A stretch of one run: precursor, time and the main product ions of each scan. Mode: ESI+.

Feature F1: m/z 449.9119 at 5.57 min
91.0191 270
98.9400 999
209.1230 445
210.9380 685
220.8190 232
258.2511 265
308.6750 390
333.8721 284
351.6521 229
355.1671 488

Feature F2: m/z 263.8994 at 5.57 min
81.0250 27
86.9080 23
144.0870 38
201.9410 48
204.0710 519
206.0540 65
220.1140 27
222.0580 999
235.9971 33
246.1130 79

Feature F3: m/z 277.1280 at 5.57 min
56.9710 210
80.9720 96
99.0700 114
156.9330 273
159.0320 215
161.0421 132
171.0701 112
176.9370 121
179.1360 99
235.0710 999

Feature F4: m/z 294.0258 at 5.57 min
101.0200 64
102.0190 151
143.0381 40
145.0121 44
156.8611 62
161.0941 106
164.0251 999
171.0311 87
202.2101 85
202.9270 42

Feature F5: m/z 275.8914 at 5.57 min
85.9910 85
90.9851 504
99.0030 887
99.9000 76
165.8170 76
201.9360 80
204.0780 524
222.0510 999
225.8720 94
258.2391 174

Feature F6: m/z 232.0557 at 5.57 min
85.9621 106
148.0551 110
150.0851 156
173.9440 156
176.0511 232
193.9380 289
204.0430 999
205.9630 271
222.1260 188
229.9780 112

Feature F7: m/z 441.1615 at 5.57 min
90.9320 27
99.0090 999
102.0940 47
123.0670 30
140.0110 32
168.9681 24
202.9731 29
315.2120 30
340.9351 29
352.1510 362

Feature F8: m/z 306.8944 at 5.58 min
81.0930 175
91.0360 920
99.0611 149
99.9980 135
102.0091 122
123.0850 112
164.0880 138
165.1220 141
170.9650 999
213.1820 166

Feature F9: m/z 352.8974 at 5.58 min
80.9350 828
91.0201 999
99.0350 966
101.0470 168
102.0470 412
123.0611 203
142.9530 295
158.9310 392
230.0150 228
314.9870 184

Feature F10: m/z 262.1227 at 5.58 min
98.9600 362
163.9411 144
202.1380 999
203.9790 608
215.9681 128
218.1611 154
220.0690 742
222.1030 163
244.1730 300
245.0621 143

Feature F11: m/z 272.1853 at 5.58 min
56.9860 74
58.0000 273
80.9170 49
84.0810 59
123.0510 145
140.1131 62
142.1580 44
143.0661 48
159.0790 55
163.9930 999

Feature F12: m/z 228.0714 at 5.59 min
54.9771 999
55.9790 470
59.9170 135
72.9620 230
83.0830 309
84.1020 238
84.9120 104
86.9780 198
90.9960 134
200.1771 142

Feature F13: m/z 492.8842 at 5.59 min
90.9861 178
98.9580 164
202.0851 217
216.1050 363
220.9281 535
288.7450 999
289.0670 461
357.0210 201
363.7130 174
392.7391 249

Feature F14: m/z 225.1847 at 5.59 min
54.9711 999
56.9561 21
68.9570 31
78.9751 106
81.0950 323
99.0500 25
105.0461 319
147.0520 43
196.9630 48
208.9920 25

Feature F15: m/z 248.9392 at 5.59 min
57.9610 343
81.0370 544
84.1200 715
99.0281 806
102.0520 379
123.1070 280
145.0130 999
202.1140 825
204.0730 519
232.1120 756

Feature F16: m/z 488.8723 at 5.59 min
91.1061 330
122.9520 176
148.8540 216
158.9310 583
216.9450 999
227.0640 855
352.8890 493
400.8940 431
418.9080 571
419.3620 172

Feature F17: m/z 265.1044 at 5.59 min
56.9771 379
81.0121 445
84.0250 351
98.9170 428
102.0770 999
123.0780 493
144.9450 673
159.0140 495
177.0260 378
224.0771 449

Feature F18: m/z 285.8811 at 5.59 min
85.0840 999
99.0601 447
123.1201 561
144.8910 404
162.8800 451
163.9290 489
213.9180 605
219.0010 462
244.1280 755
244.9040 425

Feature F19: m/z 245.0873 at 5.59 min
54.9430 75
84.0130 105
98.9560 50
144.9740 83
162.9301 57
165.9430 49
174.1350 50
202.0571 49
203.9921 999
222.0260 716

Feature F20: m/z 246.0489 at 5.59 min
68.9980 611
84.0740 250
102.0600 370
115.0720 999
162.0210 322
164.0320 652
202.0980 271
204.0141 525
204.9660 399
223.0810 299

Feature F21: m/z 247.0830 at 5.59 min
54.9460 58
100.0340 457
114.9731 50
149.0800 50
167.9270 102
175.0680 54
177.0760 47
218.7910 62
224.0070 999
229.1040 62

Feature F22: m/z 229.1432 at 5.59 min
54.9940 628
69.0350 999
82.9750 344
88.1070 406
95.0280 220
105.0310 216
107.9810 275
114.0700 737
115.0181 565
150.9601 320

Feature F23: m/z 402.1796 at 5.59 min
99.0770 999
100.0850 335
171.0590 171
222.1080 237
224.9691 349
226.0461 343
239.0100 222
240.0551 302
296.1040 349
314.0230 182

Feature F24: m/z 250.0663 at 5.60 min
81.0881 653
84.0211 630
99.0490 999
101.0880 404
102.0371 376
145.0401 637
159.0800 476
202.0461 776
204.0060 521
232.0210 803

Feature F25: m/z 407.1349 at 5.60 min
102.0170 999
123.1411 858
193.0181 521
201.9220 413
215.1340 393
256.2660 551
270.7660 374
335.1951 424
338.8150 366
356.9801 491

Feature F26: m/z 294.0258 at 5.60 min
73.0551 195
81.0930 87
91.0151 333
102.0680 103
123.0810 123
158.9340 70
202.0921 107
216.0470 86
225.0081 999
227.0500 174

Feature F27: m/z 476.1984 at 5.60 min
222.9420 758
225.0320 678
225.9860 855
241.1551 734
242.0430 999
296.0100 793
297.9940 963
299.9570 802
372.0570 774
412.0520 748

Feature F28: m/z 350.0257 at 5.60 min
123.1290 735
143.1041 806
146.9820 323
164.0800 717
184.1450 314
202.0930 999
216.1871 730
241.9720 321
243.0341 538
250.1811 442

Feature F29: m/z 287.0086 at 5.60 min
62.9801 241
69.0181 282
81.0220 249
99.0620 999
111.1350 461
160.9611 238
161.8810 249
167.0070 279
214.9720 410
268.9920 282

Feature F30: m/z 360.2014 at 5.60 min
99.0620 999
100.0120 304
101.0950 210
102.1060 942
115.0400 358
123.0420 436
159.0161 351
163.0621 481
216.1440 528
260.0470 317

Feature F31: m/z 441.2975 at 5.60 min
99.0090 999
102.1180 136
123.0041 39
140.1310 42
183.9371 27
315.1060 46
341.2310 51
352.1210 358
352.6850 41
391.7951 22

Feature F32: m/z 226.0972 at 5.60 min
54.9530 999
56.9140 28
69.0170 20
72.9771 196
83.0751 480
84.9621 121
85.9560 28
90.9641 602
95.0421 16
121.1080 23

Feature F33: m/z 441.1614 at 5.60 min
99.0340 349
123.1200 641
184.1501 398
202.1181 361
216.1140 865
217.1340 190
285.0910 673
334.7190 460
335.2680 999
392.1130 391

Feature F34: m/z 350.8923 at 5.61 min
81.1150 299
84.0301 177
90.9820 244
102.0680 595
123.0570 348
142.9560 265
158.8721 172
184.0571 178
202.1630 999
228.0070 727

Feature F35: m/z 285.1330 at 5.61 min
56.9420 607
80.9650 777
84.0170 542
99.0100 999
141.9751 541
142.9921 528
144.1021 550
159.9140 749
243.9921 556
269.0070 686

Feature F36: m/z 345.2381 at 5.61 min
102.1300 70
123.1040 19
203.0340 12
203.9830 293
221.1850 14
222.0870 999
327.0960 12

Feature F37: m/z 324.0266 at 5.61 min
58.9590 198
81.0680 445
96.9611 214
102.0981 221
123.1450 403
144.9730 378
164.0160 999
182.8500 261
202.1610 396
281.9860 231

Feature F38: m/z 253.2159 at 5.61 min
57.0260 614
68.9590 231
81.0140 291
84.9390 201
99.0380 999
122.9670 397
141.0260 563
179.0190 226
197.0820 989
229.0350 483

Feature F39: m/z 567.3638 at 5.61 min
165.8771 84
193.0420 59
216.0240 96
284.1671 109
285.0251 75
336.7930 69
367.1880 68
459.2661 147
485.2490 252
567.3660 999

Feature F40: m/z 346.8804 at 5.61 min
80.9480 613
91.0390 298
100.1380 191
102.1100 493
103.0480 189
123.1120 260
142.9431 492
220.9890 253
223.9740 999
247.1530 369

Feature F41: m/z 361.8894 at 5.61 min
91.0400 999
102.0060 209
123.0790 144
163.9950 231
193.0250 86
220.7570 254
226.0060 385
250.2481 88
284.7831 75
316.2171 75

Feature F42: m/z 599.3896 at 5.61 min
102.0280 160
166.0991 74
184.1080 797
216.2080 565
285.1280 72
298.2180 999
298.7041 74
302.1830 155
385.2860 352
499.2650 279

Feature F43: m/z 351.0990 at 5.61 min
81.0740 324
91.0491 224
101.0450 580
102.1040 654
123.0820 747
184.1660 498
193.1090 319
202.2070 909
228.1171 999
332.9961 216

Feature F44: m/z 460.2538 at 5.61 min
123.1090 415
148.9470 172
216.1490 999
225.0401 214
226.1081 213
239.1370 173
240.1100 209
246.1160 581
300.0951 245
360.1430 194

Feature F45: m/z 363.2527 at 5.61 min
56.9951 347
57.9540 85
81.0061 61
90.9180 527
102.0900 91
148.9581 999
158.8761 305
201.9940 60
250.9600 63
313.2851 70

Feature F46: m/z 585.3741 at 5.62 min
84.1101 150
102.0730 995
122.9430 162
184.1080 999
202.0910 662
284.0720 850
284.8961 109
302.2370 159
385.1630 451
485.3061 225

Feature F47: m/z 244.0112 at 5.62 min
68.9241 578
84.0620 332
99.0740 529
100.9890 427
102.0920 589
115.0001 999
164.0870 919
204.0670 628
205.1030 544
223.0291 420

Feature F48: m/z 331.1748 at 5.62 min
57.0240 69
72.9810 110
80.9470 61
91.0151 153
99.0640 999
107.9891 99
176.9671 92
229.0560 440
271.0090 343
313.0100 79

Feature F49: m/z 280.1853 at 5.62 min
56.9680 169
57.9471 147
81.0020 50
87.9041 52
101.1210 97
123.0890 86
148.9920 999
149.9921 947
202.2480 108
262.1360 49

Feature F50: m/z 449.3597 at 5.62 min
56.9690 523
71.0270 513
123.0691 617
216.2730 366
263.2151 282
285.0321 275
321.9871 451
339.3260 420
344.1741 999
356.2870 320

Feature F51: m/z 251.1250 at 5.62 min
56.9750 336
95.0971 246
98.9830 730
120.1540 270
148.9960 999
152.9910 240
163.0300 195
191.1440 219
222.8890 203
233.1090 435

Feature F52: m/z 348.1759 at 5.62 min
99.0031 999
113.0391 368
123.0610 488
142.0380 573
142.9621 345
164.0261 315
184.1830 790
206.9351 341
224.8950 346
259.0471 387

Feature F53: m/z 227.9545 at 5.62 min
54.9281 999
55.9120 563
73.0341 212
82.9911 555
84.0500 483
88.1101 206
90.9050 450
145.0900 205
200.0771 174
210.1890 222

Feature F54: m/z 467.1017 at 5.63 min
166.1421 788
177.0641 324
262.9610 333
326.1230 363
330.3180 398
331.1631 666
363.8630 633
370.8650 416
385.3071 380
399.0041 999

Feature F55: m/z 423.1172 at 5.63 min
90.9450 217
123.1650 184
202.1811 216
219.0000 302
256.8210 144
285.2701 191
286.9970 127
300.0110 999
309.0820 108
385.0121 110

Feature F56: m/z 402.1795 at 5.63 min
148.9580 999
163.9051 760
225.1101 511
226.0431 875
226.9140 810
228.0350 641
240.9791 693
263.9730 533
269.0610 509
298.1370 493

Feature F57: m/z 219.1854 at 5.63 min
76.9700 75
82.9820 85
94.9930 999
104.9940 190
140.9350 287
159.0820 52
161.2031 44
201.0590 63
202.0220 62
203.1960 59

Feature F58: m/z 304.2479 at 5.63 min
54.9120 78
68.9481 430
80.9591 67
83.0491 70
99.0100 193
111.1080 999
113.0010 111
143.0491 66
199.0341 78
215.0830 84

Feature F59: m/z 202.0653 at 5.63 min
56.9601 47
61.9631 376
85.1011 92
99.0930 118
100.9631 46
102.0831 999
114.0750 50
115.0680 51
123.0561 78
144.9890 212

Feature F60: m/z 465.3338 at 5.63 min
170.9660 170
335.2540 182
342.7261 163
360.8950 284
361.3321 204
361.7820 272
362.0890 999
405.3810 175
432.0531 970
447.2761 197

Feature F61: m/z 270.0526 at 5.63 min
54.9470 294
55.9540 102
56.9750 243
70.0031 67
99.0320 999
100.0430 343
112.0460 73
134.0560 59
158.2020 241
164.0090 405

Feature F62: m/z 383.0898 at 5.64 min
81.0141 45
126.0991 320
135.0001 50
159.9210 66
202.9830 55
215.9770 455
234.1641 48
241.9700 999
260.0000 268
326.8761 65

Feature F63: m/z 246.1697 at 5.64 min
68.9680 563
84.0900 506
100.9851 395
102.0110 758
115.0380 918
162.0160 549
163.9660 999
201.8950 423
204.0240 854
205.1360 517

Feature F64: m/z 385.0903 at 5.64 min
99.1121 272
102.1370 803
123.1490 247
149.0250 194
202.1201 294
221.0531 362
225.0271 999
239.0121 455
299.0400 253
334.7990 453

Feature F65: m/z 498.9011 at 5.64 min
91.0280 350
123.0691 176
158.8580 478
202.1411 120
216.1190 430
226.9780 999
284.1580 111
284.7631 417
297.9620 124
391.6851 503

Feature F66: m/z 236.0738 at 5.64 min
57.0010 898
57.9361 391
77.0211 122
95.0150 232
101.9430 122
140.9910 293
179.0830 507
180.1120 999
203.9790 326
219.0800 391

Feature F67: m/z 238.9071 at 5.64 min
56.9750 146
73.0340 398
89.0550 369
90.9850 937
95.0310 122
105.0591 341
133.1351 128
163.0561 117
174.8770 97
221.0611 999

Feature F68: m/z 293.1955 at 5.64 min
56.9121 271
69.0090 203
80.9990 228
86.0790 704
102.1261 267
123.0290 999
145.0691 284
185.0190 258
202.0530 576
216.2331 752

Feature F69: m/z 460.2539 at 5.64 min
148.9440 870
167.0690 861
216.2460 600
222.9940 563
224.7800 635
226.9901 999
239.0850 753
245.9430 794
247.1690 641
300.9410 662

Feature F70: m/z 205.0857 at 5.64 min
54.9731 549
86.0910 120
88.0230 156
99.9860 999
147.9780 278
150.0180 211
165.9410 79
168.1580 227
174.0641 124
182.8430 108

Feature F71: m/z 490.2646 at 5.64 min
99.0510 999
102.0880 416
122.8970 157
189.1281 118
213.0660 122
226.8681 143
246.1470 684
265.1990 111
348.9860 314
420.0340 134

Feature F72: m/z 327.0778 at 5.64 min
81.0790 220
99.0030 344
123.1001 621
143.1181 254
144.9991 220
202.1560 579
216.0731 320
221.0161 757
225.0480 292
239.0851 999

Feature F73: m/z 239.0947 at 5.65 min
86.0400 272
88.9980 211
91.0031 516
99.0490 816
103.0440 238
117.0080 722
135.0170 298
158.0081 422
214.1880 197
222.0291 999

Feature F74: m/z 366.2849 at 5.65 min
56.9191 999
59.0100 374
80.9691 247
84.0010 239
101.1250 314
102.0331 269
115.0960 259
123.0691 309
142.1160 304
202.1451 316

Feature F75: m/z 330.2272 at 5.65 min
86.0910 703
91.0021 999
98.9730 434
119.1070 117
123.0331 172
148.9250 640
182.0390 115
203.9980 102
222.9510 134
241.0231 248

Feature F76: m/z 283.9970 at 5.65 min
54.9170 177
55.9011 30
84.0710 37
88.0800 559
89.0680 254
123.0171 34
141.9960 999
143.0910 987
163.9750 40
202.2350 19

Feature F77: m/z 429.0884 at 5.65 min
56.9761 122
71.0220 179
121.0820 92
139.1170 322
140.0661 186
185.1330 221
186.1281 167
203.1351 999
204.1611 673
287.0390 69

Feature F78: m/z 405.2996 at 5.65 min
56.9170 336
71.0290 999
135.0341 327
148.9720 897
164.0080 517
227.0000 448
227.8290 396
240.0101 334
241.9511 807
387.0451 327

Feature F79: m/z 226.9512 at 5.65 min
54.9170 999
73.0210 219
83.0571 486
84.9380 112
85.8770 21
90.9800 534
102.9470 19
121.0810 18
203.9940 19
209.1220 19

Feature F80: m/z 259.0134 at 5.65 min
86.1230 207
129.0330 255
129.9630 120
156.9821 183
158.9630 800
166.9431 352
182.9950 232
185.0290 174
213.0060 418
214.9620 999

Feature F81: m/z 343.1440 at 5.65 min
73.0841 46
81.0831 48
91.0550 37
105.0650 31
123.1660 83
143.1181 56
145.0510 36
162.9680 55
202.0000 430
220.0890 999

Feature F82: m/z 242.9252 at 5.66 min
56.9821 177
61.9191 130
81.0880 219
83.9950 125
102.0520 999
123.0561 351
142.9630 155
145.0720 144
193.1331 118
202.0880 424

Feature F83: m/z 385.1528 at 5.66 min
148.9391 438
167.0570 568
223.0950 641
225.0361 991
226.0910 435
226.7631 548
227.1020 999
241.1070 792
246.0160 674
300.8460 393

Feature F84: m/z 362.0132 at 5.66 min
80.9440 43
90.9430 999
101.9600 100
164.0060 172
202.0911 43
203.7571 36
220.9530 126
225.9810 177
262.0171 54
302.0490 36

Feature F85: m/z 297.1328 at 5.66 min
54.9090 529
56.9331 214
73.0041 255
81.0070 368
91.0420 367
225.0440 401
227.0130 999
228.9800 240
280.8881 148
282.9270 221

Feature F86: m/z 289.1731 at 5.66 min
54.9450 40
81.0050 31
90.9581 999
99.1171 136
148.0251 934
165.1951 28
166.0410 537
202.0600 33
220.8611 141
271.2000 30

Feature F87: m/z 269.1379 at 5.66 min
54.9891 277
56.9411 165
80.9191 92
83.9390 87
99.0680 999
100.0250 600
158.0390 218
164.0001 490
169.9090 74
228.1741 77

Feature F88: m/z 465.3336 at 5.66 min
72.8751 280
90.9171 233
92.9710 489
184.1941 330
265.0150 241
299.9690 400
363.0561 775
432.9440 361
433.3260 999
433.8381 238

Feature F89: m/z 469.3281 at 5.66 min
86.0400 296
102.0841 999
123.0670 275
143.0670 138
168.1880 342
286.1981 84
329.0710 79
363.2640 94
369.1691 143
429.3960 79

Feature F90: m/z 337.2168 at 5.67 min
81.0811 706
86.9940 629
102.0090 999
123.0541 971
142.0300 703
142.9820 749
193.0990 622
202.0191 733
230.8940 949
271.0061 611

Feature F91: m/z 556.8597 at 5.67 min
90.9861 155
158.9071 221
217.0461 802
226.9951 999
344.8590 169
384.7280 105
430.8210 202
439.0921 182
486.3430 196
547.7320 138

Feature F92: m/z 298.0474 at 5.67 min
72.8830 313
142.1531 428
161.9760 359
163.8920 389
164.2050 409
225.9450 390
227.1700 499
228.0970 814
279.9750 999
284.0471 412

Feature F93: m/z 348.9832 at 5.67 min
57.0111 211
82.8880 195
143.0181 139
144.9841 215
147.1221 999
149.0690 188
185.1631 175
213.0070 136
214.9320 211
228.9760 494

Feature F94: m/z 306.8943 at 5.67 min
56.9460 140
59.0140 999
80.9471 79
83.9291 54
90.9591 362
105.0260 183
123.1251 138
172.9190 108
240.8650 119
290.9940 61

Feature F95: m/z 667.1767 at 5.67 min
90.9330 298
148.9760 421
285.0290 417
299.1131 258
340.9570 675
358.8971 999
429.0480 444
429.4840 263
450.7860 313
606.8350 207

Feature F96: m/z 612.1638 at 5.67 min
73.0190 223
222.9470 131
239.0990 177
284.9821 125
286.8971 123
298.9601 202
355.0140 754
355.9130 244
356.2500 189
357.0450 999

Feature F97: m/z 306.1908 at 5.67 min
72.9680 86
84.1130 106
99.0981 999
112.9950 122
123.0880 89
143.0350 168
164.0240 961
164.9151 936
182.9400 621
306.1891 354

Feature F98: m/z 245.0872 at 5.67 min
68.9970 584
84.0380 355
99.0570 310
101.0150 446
102.0691 708
115.0770 999
161.8770 431
164.0150 846
204.0081 853
204.9870 468

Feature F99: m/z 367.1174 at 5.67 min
58.9571 30
84.9840 186
90.9790 20
102.8610 20
226.0780 512
230.9530 24
243.0081 24
243.9680 999
261.9880 57
298.7820 39

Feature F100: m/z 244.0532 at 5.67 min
54.9720 870
73.0660 294
84.9491 959
102.0741 352
103.0150 253
143.9960 343
159.9921 339
164.0560 999
202.0150 171
226.0030 457

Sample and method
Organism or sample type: Homo sapiens
Instrument: Orbitrap Eclipse
Study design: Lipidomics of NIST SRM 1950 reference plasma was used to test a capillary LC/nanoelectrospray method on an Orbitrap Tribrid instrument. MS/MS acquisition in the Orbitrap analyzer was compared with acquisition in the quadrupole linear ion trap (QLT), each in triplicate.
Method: MS/MS in quadrupole linear ion trap
Material: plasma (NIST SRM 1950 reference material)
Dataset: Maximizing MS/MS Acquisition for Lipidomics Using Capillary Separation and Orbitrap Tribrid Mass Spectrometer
